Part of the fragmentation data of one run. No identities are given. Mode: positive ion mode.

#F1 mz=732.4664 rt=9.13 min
- high, 30-100%: 732.465
- mid, 5-30%: 246.842; 306.171; 309.132; 341.181; 372.087; 477.364; 509.433; 560.322; 568.469; 573.524; 574.496; 590.488; 620.338; 672.443
- low, 0-5%: 217.108; 324.202; 405.231

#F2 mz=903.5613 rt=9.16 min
- high, 30-100%: 575.259; 607.257; 608.261; 625.265; 626.264; 661.299
- mid, 5-30%: 305.978; 576.275; 589.249; 590.249; 606.237; 609.242; 624.254; 662.307; 885.556; 886.549; 901.559; 903.564

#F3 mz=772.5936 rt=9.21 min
- high, 30-100%: 184.072; 292.264; 300.291
- mid, 5-30%: 247.246; 253.036; 257.226; 274.252; 275.241; 280.266; 301.295; 310.279; 337.342; 410.367; 519.395; 574.516; 575.530; 592.530; 593.535

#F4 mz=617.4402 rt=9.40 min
- high, 30-100%: 177.053
- mid, 5-30%: 178.060; 194.111; 228.082; 235.082; 303.170; 309.123; 332.157; 353.068; 375.012; 379.213; 447.113; 491.239; 506.351; 545.184; 561.252; 615.483; 617.446

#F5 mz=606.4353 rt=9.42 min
- high, 30-100%: 217.124; 235.134; 258.146; 276.157; 277.163; 322.163; 336.179; 434.287; 494.312
- mid, 5-30%: 219.139; 234.151; 236.136; 259.151; 263.130; 323.169; 382.190; 496.311; 606.439

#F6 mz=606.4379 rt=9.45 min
- high, 30-100%: 258.149; 276.158; 322.170; 336.181; 494.304
- mid, 5-30%: 172.115; 190.123; 199.116; 217.119; 235.133; 248.170; 382.193; 434.275; 466.100; 547.280; 547.438; 577.389; 606.437

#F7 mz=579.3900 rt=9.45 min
- high, 30-100%: 579.386
- mid, 5-30%: 187.109; 242.007; 247.127; 255.172; 270.277; 283.271; 292.306; 331.244; 382.274; 395.295; 467.265; 522.310; 523.331; 533.416; 541.391; 548.636; 577.373

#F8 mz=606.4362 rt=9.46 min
- high, 30-100%: 217.125; 258.152; 276.158; 322.165; 323.170; 434.293
- mid, 5-30%: 207.164; 218.124; 235.131; 236.137; 263.125; 277.160; 318.131; 336.186; 337.187; 495.318; 547.280; 593.277

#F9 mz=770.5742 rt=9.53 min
- high, 30-100%: 184.072; 290.248; 308.258
- mid, 5-30%: 195.004; 243.209; 261.221; 273.233; 278.249; 291.234; 300.288; 309.258; 376.317; 413.361; 572.500; 587.763; 590.509; 591.523; 768.601

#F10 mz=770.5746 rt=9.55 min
- high, 30-100%: 184.072; 278.250; 290.249; 308.261; 413.370; 590.514
- mid, 5-30%: 198.190; 243.225; 274.238; 291.238; 300.287; 309.259; 376.328; 409.266; 573.516; 591.512; 767.492; 770.577

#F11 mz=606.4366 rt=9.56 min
- high, 30-100%: 276.161; 322.165
- mid, 5-30%: 217.119; 235.130; 262.140; 277.161; 304.155; 323.166; 388.288; 434.288; 435.298; 546.421; 606.439
- low, 0-5%: 234.150; 259.168; 278.162; 280.157

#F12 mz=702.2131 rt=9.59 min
- high, 30-100%: 299.062; 355.071; 356.070; 359.029
- mid, 5-30%: 223.064; 225.044; 281.051; 285.010; 297.081; 300.064; 341.018; 342.018; 357.066; 360.030; 361.027; 371.100; 373.083; 429.087

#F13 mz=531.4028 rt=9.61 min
- high, 30-100%: 529.425
- mid, 5-30%: 209.040; 236.169; 237.086; 271.060; 309.150; 347.328; 352.361; 361.192; 382.275; 410.250; 430.302; 431.367; 459.395; 461.388; 495.427; 512.429; 528.291

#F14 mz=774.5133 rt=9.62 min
- high, 30-100%: 774.514
- mid, 5-30%: 184.073; 334.161; 435.139; 636.477; 694.000; 714.481; 772.482
- low, 0-5%: 281.237; 293.212; 330.124; 352.177; 361.100; 491.239; 594.269; 654.478; 662.389; 771.509

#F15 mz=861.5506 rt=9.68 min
- high, 30-100%: 415.175; 471.238; 527.300
- mid, 5-30%: 416.178; 472.240; 473.243; 528.303; 563.224; 564.236; 581.240; 619.288; 620.284; 675.356; 731.414; 861.549
- low, 0-5%: 529.306; 732.421

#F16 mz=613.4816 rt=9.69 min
- high, 30-100%: 423.360; 613.476
- mid, 5-30%: 173.143; 195.175; 213.164; 225.129; 247.154; 262.229; 273.184; 299.244; 333.243; 339.281; 355.081; 395.337; 521.449; 543.399; 595.472; 596.496

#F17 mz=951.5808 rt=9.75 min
- high, 30-100%: 673.290; 951.576
- mid, 5-30%: 569.284; 585.283; 586.278; 613.276; 614.265; 623.222; 629.292; 672.279; 674.290; 678.607; 679.617; 707.309; 933.578; 934.571; 949.566; 949.671

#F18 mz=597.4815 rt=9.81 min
- high, 30-100%: 264.124
- mid, 5-30%: 181.032; 190.122; 192.137; 208.133; 218.129; 220.133; 235.096; 236.129; 238.143; 265.129; 282.094; 282.138; 317.208; 464.300; 488.305; 556.487; 595.455

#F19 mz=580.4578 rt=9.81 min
- high, 30-100%: 190.124; 264.125; 363.170; 578.457
- mid, 5-30%: 181.128; 192.143; 218.118; 219.121; 224.065; 225.068; 234.112; 236.129; 237.122; 265.133; 265.170; 307.113; 497.271; 580.456

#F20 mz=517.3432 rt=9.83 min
- high, 30-100%: 251.047; 307.107; 363.172
- mid, 5-30%: 308.115; 364.181; 407.246; 419.240; 470.330
- low, 0-5%: 315.046

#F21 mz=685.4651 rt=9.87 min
- high, 30-100%: 685.468
- mid, 5-30%: 179.147; 199.138; 208.077; 210.078; 265.105; 302.931; 340.204; 396.239; 419.200; 473.287; 494.350; 495.362; 519.370; 520.370; 563.507; 624.483; 625.480

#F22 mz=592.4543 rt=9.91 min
- high, 30-100%: 592.450
- mid, 5-30%: 177.052; 189.090; 246.085; 264.169; 300.057; 317.208; 321.307; 326.213; 344.995; 348.170; 406.355; 425.241; 445.378; 465.398; 473.322; 560.445; 589.384

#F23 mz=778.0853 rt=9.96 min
- high, 30-100%: 693.990; 722.631
- mid, 5-30%: 182.120; 193.133; 215.182; 285.005; 305.214; 355.072; 433.445; 467.108; 481.275; 499.150; 637.492; 694.990; 705.529; 723.619; 738.532; 775.543

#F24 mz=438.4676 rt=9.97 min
- high, 30-100%: 438.467
- mid, 5-30%: 169.970; 210.039; 217.197; 225.097; 226.147; 227.082; 229.202; 243.086; 246.066; 249.163; 257.225; 298.132; 300.077; 310.255; 340.366; 345.354; 399.365

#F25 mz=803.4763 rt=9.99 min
- high, 30-100%: 533.259; 592.263; 593.275; 801.456; 803.466
- mid, 5-30%: 293.095; 311.110; 320.098; 335.105; 387.222; 431.148; 521.335; 534.261; 589.936; 594.269; 595.281; 719.609; 801.538

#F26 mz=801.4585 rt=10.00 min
- high, 30-100%: 533.258; 592.267; 593.276; 594.278; 801.460
- mid, 5-30%: 472.156; 534.281; 595.282
- low, 0-5%: 311.103; 349.259; 359.027; 408.192; 454.146; 522.176; 561.241

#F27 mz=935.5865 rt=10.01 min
- high, 30-100%: 639.278; 640.280; 657.293
- mid, 5-30%: 565.243; 566.250; 579.262; 641.281; 653.259; 654.264; 655.274; 656.281; 658.296; 659.297; 915.529; 917.575; 918.575; 933.562; 935.589

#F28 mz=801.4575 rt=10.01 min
- high, 30-100%: 533.253; 592.265; 593.277; 801.453
- mid, 5-30%: 299.059; 311.112; 341.212; 454.146; 472.143; 472.176; 473.154; 492.178; 523.195; 534.250; 594.276; 595.286
- low, 0-5%: 411.207; 491.163

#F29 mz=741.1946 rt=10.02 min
- high, 30-100%: 299.062; 359.026
- mid, 5-30%: 207.033; 225.046; 239.054; 239.098; 281.049; 300.064; 301.059; 306.278; 341.011; 342.027; 343.013; 355.071; 360.034; 361.023; 415.037; 738.619

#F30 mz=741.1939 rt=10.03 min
- high, 30-100%: 281.051; 299.063; 341.020; 359.030
- mid, 5-30%: 221.043; 225.043; 239.052; 287.006; 303.023; 344.976; 346.988; 355.080; 356.074; 398.384; 415.042; 602.525; 684.949; 737.604

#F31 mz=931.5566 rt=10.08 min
- high, 30-100%: 565.244; 566.248; 639.281; 653.260; 657.292
- mid, 5-30%: 593.250; 597.261; 605.237; 622.234; 623.243; 624.258; 640.292; 654.262; 655.268; 656.276; 658.298; 915.534; 931.547

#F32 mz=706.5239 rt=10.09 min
- high, 30-100%: 594.398; 706.523
- mid, 5-30%: 177.086; 265.266; 274.233; 282.272; 283.279; 352.146; 395.377; 438.282; 482.280; 550.417; 595.409; 666.658; 667.633; 684.631; 685.646; 703.515

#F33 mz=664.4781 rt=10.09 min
- high, 30-100%: 552.354; 662.495; 664.477
- mid, 5-30%: 191.108; 234.146; 274.214; 309.106; 324.143; 334.213; 380.209; 381.201; 440.223; 550.368; 551.321; 553.379; 573.363; 622.512; 662.643

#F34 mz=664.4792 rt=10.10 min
- high, 30-100%: 552.353; 553.352; 662.499; 664.482
- mid, 5-30%: 260.234; 344.012; 344.192; 362.197; 364.195; 383.125; 446.325; 492.335; 495.267; 508.352; 548.397; 552.415; 552.450; 553.404

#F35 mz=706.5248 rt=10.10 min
- high, 30-100%: 283.278; 482.277; 594.398; 706.525
- mid, 5-30%: 251.091; 264.268; 282.279; 420.392; 423.364; 424.355; 424.388; 437.263; 439.294; 563.502; 579.978; 595.408; 648.614; 703.561

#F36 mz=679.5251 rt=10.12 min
- high, 30-100%: 335.198; 391.259; 465.332; 595.469; 597.953
- mid, 5-30%: 279.134; 308.190; 336.197; 353.208; 392.260; 409.282; 466.339; 483.340; 484.342; 493.394; 521.390; 567.399; 596.466

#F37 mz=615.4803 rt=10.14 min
- high, 30-100%: 177.088; 193.120; 309.203; 337.231
- mid, 5-30%: 169.086; 179.072; 193.084; 202.133; 209.158; 223.059; 276.092; 281.121; 304.067; 337.690; 469.348; 503.424; 566.469; 613.511

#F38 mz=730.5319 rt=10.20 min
- high, 30-100%: 730.527
- mid, 5-30%: 205.164; 209.085; 228.084; 237.081; 239.091; 240.101; 257.103; 305.170; 354.157; 370.228; 561.345; 589.512; 616.383; 618.398; 673.460; 728.498; 728.583

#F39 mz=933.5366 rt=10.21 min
- high, 30-100%: 591.262; 593.270; 607.250; 639.285; 641.259; 659.275; 915.522; 917.537; 919.575; 933.534
- mid, 5-30%: 521.213; 547.201; 592.259; 655.259; 841.598; 914.529; 916.522; 931.506

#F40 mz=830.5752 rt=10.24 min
- high, 30-100%: 830.573
- mid, 5-30%: 264.268; 295.130; 297.136; 311.117; 334.169; 770.554; 827.972; 828.562
- low, 0-5%: 289.175; 335.167; 646.614; 659.434; 716.427; 771.553; 772.560; 826.985; 828.157

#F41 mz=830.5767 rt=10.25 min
- high, 30-100%: 830.574
- mid, 5-30%: 237.075; 250.044; 295.108; 297.136; 308.174; 334.159; 381.293; 399.310; 399.336; 464.295; 479.113; 630.603; 769.525; 770.536; 771.554; 827.990; 828.557

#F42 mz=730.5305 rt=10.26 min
- high, 30-100%: 239.092; 294.131; 589.524
- mid, 5-30%: 175.075; 184.071; 195.102; 195.176; 227.178; 237.074; 257.101; 293.105; 312.101; 399.304; 477.318; 565.435; 590.525; 728.501; 728.561

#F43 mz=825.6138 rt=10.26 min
- high, 30-100%: 306.165; 332.148; 334.166; 352.174; 480.328
- mid, 5-30%: 256.085; 288.157; 289.159; 307.178; 314.138; 335.166; 350.161; 353.172; 464.303; 498.343; 822.027; 823.039; 823.598

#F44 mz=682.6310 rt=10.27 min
- high, 30-100%: 225.039; 262.253; 263.257; 280.265; 281.266; 298.275; 299.057; 355.073; 646.602; 664.624; 665.636
- mid, 5-30%: 191.181; 223.061; 277.100; 295.119; 316.285; 597.949; 647.027

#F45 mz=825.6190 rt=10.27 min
- high, 30-100%: 334.165; 352.176
- mid, 5-30%: 187.151; 238.072; 247.150; 288.160; 295.115; 316.155; 332.151; 333.152; 335.170; 350.160; 465.311; 480.331; 498.337; 610.460; 822.552; 823.582

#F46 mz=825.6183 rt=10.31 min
- high, 30-100%: 334.166; 352.176
- mid, 5-30%: 288.162; 306.168; 316.155; 332.150; 335.166; 350.160; 353.185; 473.308; 529.361
- low, 0-5%: 260.164; 307.172; 474.310; 509.271

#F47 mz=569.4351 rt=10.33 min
- high, 30-100%: 363.269; 569.436
- mid, 5-30%: 177.168; 187.144; 189.013; 219.171; 231.170; 250.133; 251.146; 276.263; 282.281; 307.206; 308.212; 309.219; 364.271; 365.271; 513.362; 514.361

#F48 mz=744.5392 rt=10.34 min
- high, 30-100%: 744.538
- mid, 5-30%: 251.087; 264.270; 308.151; 632.415; 684.521; 685.531; 742.518; 742.563
- low, 0-5%: 253.110; 309.152; 331.095; 419.035; 546.522; 600.505; 601.517; 630.393; 666.528

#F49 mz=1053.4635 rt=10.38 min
- high, 30-100%: 607.253; 608.259; 885.546; 886.556
- mid, 5-30%: 506.234; 547.232; 548.235; 598.207; 606.247; 609.255; 624.475; 631.237; 641.432; 717.262; 857.557; 885.662; 887.553; 907.537

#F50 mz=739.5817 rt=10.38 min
- high, 30-100%: 308.149
- mid, 5-30%: 234.151; 244.132; 262.142; 280.155; 290.138; 306.132; 309.153; 326.160
- low, 0-5%: 251.092; 263.145; 599.509

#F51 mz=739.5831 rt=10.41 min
- high, 30-100%: 308.150; 737.475
- mid, 5-30%: 234.151; 244.135; 251.092; 252.095; 262.142; 272.128; 280.154; 288.121; 290.136; 291.142; 306.135; 309.152; 326.160; 575.426; 600.508
- low, 0-5%: 327.167

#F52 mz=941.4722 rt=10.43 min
- high, 30-100%: 603.153; 604.151; 605.158; 658.285; 663.164; 664.167; 665.172
- mid, 5-30%: 217.107; 356.073; 403.334; 635.172; 647.236; 659.303; 662.152; 663.300; 921.539; 938.556; 939.570

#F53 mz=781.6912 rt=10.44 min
- high, 30-100%: 184.072; 237.221; 446.167; 693.990
- mid, 5-30%: 181.162; 191.169; 200.158; 274.984; 277.220; 311.149; 389.371; 473.435; 474.180; 474.441; 491.442; 506.196; 511.468; 694.997

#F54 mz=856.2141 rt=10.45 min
- high, 30-100%: 355.067; 356.073; 357.069; 358.070; 359.029; 856.210
- mid, 5-30%: 223.070; 287.011; 299.063; 300.062; 302.060; 360.028; 361.022; 362.030; 374.097; 430.089; 591.256; 609.273

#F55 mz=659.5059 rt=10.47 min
- high, 30-100%: 546.377; 659.504
- mid, 5-30%: 207.069; 227.091; 270.132; 304.116; 433.236; 434.248; 500.365; 544.366; 547.377; 548.380; 656.489; 657.484; 657.510; 657.593
- low, 0-5%: 426.382; 551.365

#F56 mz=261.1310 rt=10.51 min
- high, 30-100%: 261.132
- mid, 5-30%: 185.096; 193.066; 212.976; 259.113

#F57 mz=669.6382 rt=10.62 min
- high, 30-100%: 177.089; 265.175; 268.264; 279.231; 337.231; 425.321; 652.624
- mid, 5-30%: 193.116; 261.221; 279.169; 282.278; 296.122; 448.516; 495.261; 497.377; 634.613; 653.624; 654.632

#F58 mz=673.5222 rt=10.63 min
- high, 30-100%: 177.089; 193.120; 264.267; 265.176; 282.278; 337.232; 497.381
- mid, 5-30%: 250.251; 265.271; 268.268; 279.231; 280.246; 300.286; 338.237; 425.317; 634.616; 652.631; 653.627

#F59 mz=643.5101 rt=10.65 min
- high, 30-100%: 177.089; 193.120; 337.235; 497.380
- mid, 5-30%: 178.090; 193.148; 209.154; 215.122; 237.116; 249.156; 269.187; 269.261; 283.271; 338.233; 353.268; 499.393; 607.575; 640.404

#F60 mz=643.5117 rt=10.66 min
- high, 30-100%: 177.087; 193.119; 337.235; 497.384
- mid, 5-30%: 177.125; 179.094; 189.166; 191.107; 209.147; 249.147; 299.057; 338.238; 353.263; 354.271; 393.300; 460.795; 483.376; 498.385

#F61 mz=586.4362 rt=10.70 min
- high, 30-100%: 474.314; 475.318
- mid, 5-30%: 418.249; 476.322; 530.376; 531.378; 586.438
- low, 0-5%: 419.259

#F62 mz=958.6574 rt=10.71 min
- high, 30-100%: 958.657
- mid, 5-30%: 338.281; 339.106; 388.171; 406.187; 407.187; 527.308; 563.215; 564.239; 599.503; 619.292; 620.297; 676.362; 733.423; 801.363; 898.633; 939.521; 956.625

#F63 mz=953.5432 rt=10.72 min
- high, 30-100%: 563.229; 564.230; 619.289; 675.349; 731.412
- mid, 5-30%: 205.125; 406.187; 415.180; 471.243; 565.229; 620.297; 621.297; 676.352; 677.354; 711.283; 732.424; 733.428; 767.344

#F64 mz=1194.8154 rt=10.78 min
- high, 30-100%: 563.228; 675.341; 729.289; 730.301; 731.412; 732.414; 785.360; 841.419; 897.484; 898.480; 899.598; 1194.829
- mid, 5-30%: 619.269; 676.347; 786.337; 842.430; 843.396; 844.524

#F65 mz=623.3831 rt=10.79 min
- high, 30-100%: 455.199; 511.267; 512.266; 567.325
- mid, 5-30%: 226.966; 231.182; 262.255; 267.073; 278.211; 342.310; 363.162; 399.135; 434.458; 456.194; 478.989; 580.436; 620.519; 621.516

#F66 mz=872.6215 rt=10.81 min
- high, 30-100%: 872.621
- mid, 5-30%: 173.128; 362.158; 420.198; 535.229; 595.280; 812.588; 870.616
- low, 0-5%: 209.138; 307.255; 316.154; 326.144; 363.159; 380.169; 398.414; 402.241; 594.268; 813.603

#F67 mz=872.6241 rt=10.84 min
- high, 30-100%: 872.622
- mid, 5-30%: 323.113; 362.154; 380.174; 593.272; 812.605; 842.488; 870.616
- low, 0-5%: 244.971; 334.166; 379.186; 535.247; 592.258; 595.261; 760.499; 813.610; 841.483; 869.647

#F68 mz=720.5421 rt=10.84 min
- high, 30-100%: 608.420; 720.539
- mid, 5-30%: 200.121; 224.061; 279.158; 418.251; 423.358; 452.307; 496.280; 520.353; 547.468; 548.396; 607.384; 607.413; 609.435; 610.435; 717.577; 718.620

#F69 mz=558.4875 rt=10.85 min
- high, 30-100%: 178.086; 179.071
- mid, 5-30%: 178.152; 179.092; 180.087; 188.037; 225.039; 229.131; 233.028; 301.286; 454.456; 483.436; 511.442; 533.335; 539.235; 543.405; 555.992; 556.492

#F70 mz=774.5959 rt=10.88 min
- high, 30-100%: 511.356; 693.993; 774.595
- mid, 5-30%: 219.174; 267.086; 283.174; 293.188; 341.163; 349.260; 512.362; 513.353; 513.385; 514.368; 555.410; 652.617; 658.628; 759.577; 771.600

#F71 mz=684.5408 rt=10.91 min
- high, 30-100%: 221.045; 239.053
- mid, 5-30%: 177.055; 193.050; 197.078; 213.075; 257.068; 273.188; 289.852; 296.248; 311.251; 361.243; 425.353; 429.361; 445.002; 503.566; 664.625; 682.464

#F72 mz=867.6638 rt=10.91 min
- high, 30-100%: 362.158; 380.168
- mid, 5-30%: 290.168; 316.150; 334.170; 344.149; 360.147; 363.165; 378.153; 436.239; 486.357; 492.293; 533.283; 585.232; 592.273; 593.277; 594.278; 811.585

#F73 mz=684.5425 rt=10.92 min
- high, 30-100%: 221.043; 239.055
- mid, 5-30%: 193.060; 195.063; 213.114; 214.002; 222.045; 235.137; 241.069; 269.012; 298.274; 308.045; 361.022; 401.040; 430.340; 645.578; 681.486; 682.416

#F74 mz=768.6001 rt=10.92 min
- high, 30-100%: 276.124; 278.141; 322.130; 350.195; 369.217; 424.268; 480.324; 481.336
- mid, 5-30%: 230.117; 238.069; 250.101; 251.102; 283.087; 304.123; 312.145; 322.207; 442.280; 678.659

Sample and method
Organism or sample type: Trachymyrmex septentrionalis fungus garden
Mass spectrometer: maXis
Extract: dichloromethane/methanol
Material: fungus garden
Method: C18 reversed phase, ESI, maXis Q-TOF
Title: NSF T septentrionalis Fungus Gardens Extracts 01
